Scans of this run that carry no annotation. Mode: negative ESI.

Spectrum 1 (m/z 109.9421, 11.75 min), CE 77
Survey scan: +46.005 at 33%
m/z                RelativeIntensity
41.999             9
51.980             2
107.850            2
109.942            100

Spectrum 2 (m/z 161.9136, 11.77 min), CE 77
m/z                RelativeIntensity
61.988             19
99.926             24
115.921            100
134.048            10
161.914            29

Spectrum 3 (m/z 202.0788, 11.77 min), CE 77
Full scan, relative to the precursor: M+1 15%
m/z                RelativeIntensity
61.988             50
66.010             38
68.010             28
100.926            27
104.966            26
117.929            100
119.017            31
137.941            72
159.010            33
181.055            28

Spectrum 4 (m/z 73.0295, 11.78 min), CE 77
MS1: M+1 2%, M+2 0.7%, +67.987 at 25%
m/z                RelativeIntensity
44.998             1
73.030             100

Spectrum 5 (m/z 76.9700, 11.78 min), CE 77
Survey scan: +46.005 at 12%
m/z                RelativeIntensity
59.967             8
76.970             100

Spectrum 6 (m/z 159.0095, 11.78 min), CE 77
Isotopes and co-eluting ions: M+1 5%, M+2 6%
m/z                RelativeIntensity
59.014             30
60.975             12
70.923             14
75.962             15
76.970             50
116.940            25
119.017            100
149.162            15
159.010            96

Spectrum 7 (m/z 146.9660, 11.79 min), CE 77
m/z                RelativeIntensity
61.988             100

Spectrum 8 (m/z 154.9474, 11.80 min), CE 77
m/z                RelativeIntensity
59.014             84
76.970             20
154.947            100

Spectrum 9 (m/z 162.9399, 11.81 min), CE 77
m/z                RelativeIntensity
45.994             5
61.988             100
116.921            4
118.993            37

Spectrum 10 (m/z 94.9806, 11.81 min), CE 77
m/z                RelativeIntensity
76.970             100
94.981             71

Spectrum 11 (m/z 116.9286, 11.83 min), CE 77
m/z                RelativeIntensity
99.926             29
116.929            100

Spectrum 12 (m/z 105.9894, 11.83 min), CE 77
m/z                RelativeIntensity
45.993             4
59.997             100
105.989            30

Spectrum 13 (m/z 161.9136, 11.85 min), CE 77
m/z                RelativeIntensity
61.988             20
99.926             22
115.921            100
134.048            7
161.914            20

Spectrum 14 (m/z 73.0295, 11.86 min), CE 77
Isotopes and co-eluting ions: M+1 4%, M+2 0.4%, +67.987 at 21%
m/z                RelativeIntensity
44.998             1
73.030             100

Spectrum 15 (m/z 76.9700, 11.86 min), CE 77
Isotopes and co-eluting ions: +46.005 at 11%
m/z                RelativeIntensity
59.967             8
76.970             100

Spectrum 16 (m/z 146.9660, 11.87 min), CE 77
m/z                RelativeIntensity
61.988             100

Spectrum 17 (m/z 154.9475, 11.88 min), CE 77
m/z                RelativeIntensity
59.014             82
76.970             21
154.948            100

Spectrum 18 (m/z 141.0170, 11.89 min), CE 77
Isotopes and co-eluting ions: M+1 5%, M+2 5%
m/z                RelativeIntensity
59.014             100
61.988             4
110.940            5

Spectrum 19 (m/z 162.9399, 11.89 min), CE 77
m/z                RelativeIntensity
61.988             100
116.921            8
118.993            33

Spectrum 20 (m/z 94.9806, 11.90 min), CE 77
m/z                RelativeIntensity
76.970             100
94.981             67

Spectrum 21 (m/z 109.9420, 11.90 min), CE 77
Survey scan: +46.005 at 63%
m/z                RelativeIntensity
41.999             7
98.999             3
109.942            100

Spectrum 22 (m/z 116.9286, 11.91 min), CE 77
m/z                RelativeIntensity
99.926             29
116.929            100

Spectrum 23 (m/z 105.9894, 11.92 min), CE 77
m/z                RelativeIntensity
59.997             100
105.990            29

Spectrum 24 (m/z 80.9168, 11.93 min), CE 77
m/z                RelativeIntensity
47.262             1
60.291             1
65.163             1
67.033             1
75.308             1
80.917             100

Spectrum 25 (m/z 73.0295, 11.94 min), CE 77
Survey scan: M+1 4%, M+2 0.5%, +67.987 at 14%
m/z                RelativeIntensity
72.993             4
73.029             100

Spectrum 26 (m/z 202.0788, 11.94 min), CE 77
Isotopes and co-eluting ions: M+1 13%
m/z                RelativeIntensity
61.988             40
66.010             29
67.999             20
100.926            26
117.929            100
119.017            27
134.080            22
135.168            19
137.941            51
144.961            18
159.010            29
198.821            24

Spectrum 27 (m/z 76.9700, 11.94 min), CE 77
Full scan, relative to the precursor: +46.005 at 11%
m/z                RelativeIntensity
59.967             8
76.970             100

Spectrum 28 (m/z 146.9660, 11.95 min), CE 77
m/z                RelativeIntensity
61.988             100

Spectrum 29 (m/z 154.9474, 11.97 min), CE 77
m/z                RelativeIntensity
59.014             84
76.970             24
94.981             4
154.947            100

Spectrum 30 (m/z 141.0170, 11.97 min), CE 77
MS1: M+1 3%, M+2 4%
m/z                RelativeIntensity
59.014             100
110.940            5

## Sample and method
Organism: Mus musculus
Acquired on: Thermo orbitrap exploris 240
Time: 24 h
Treatment: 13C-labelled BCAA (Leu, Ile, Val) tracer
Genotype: control (empty vector)
Material: differentiated brown adipocytes
Sample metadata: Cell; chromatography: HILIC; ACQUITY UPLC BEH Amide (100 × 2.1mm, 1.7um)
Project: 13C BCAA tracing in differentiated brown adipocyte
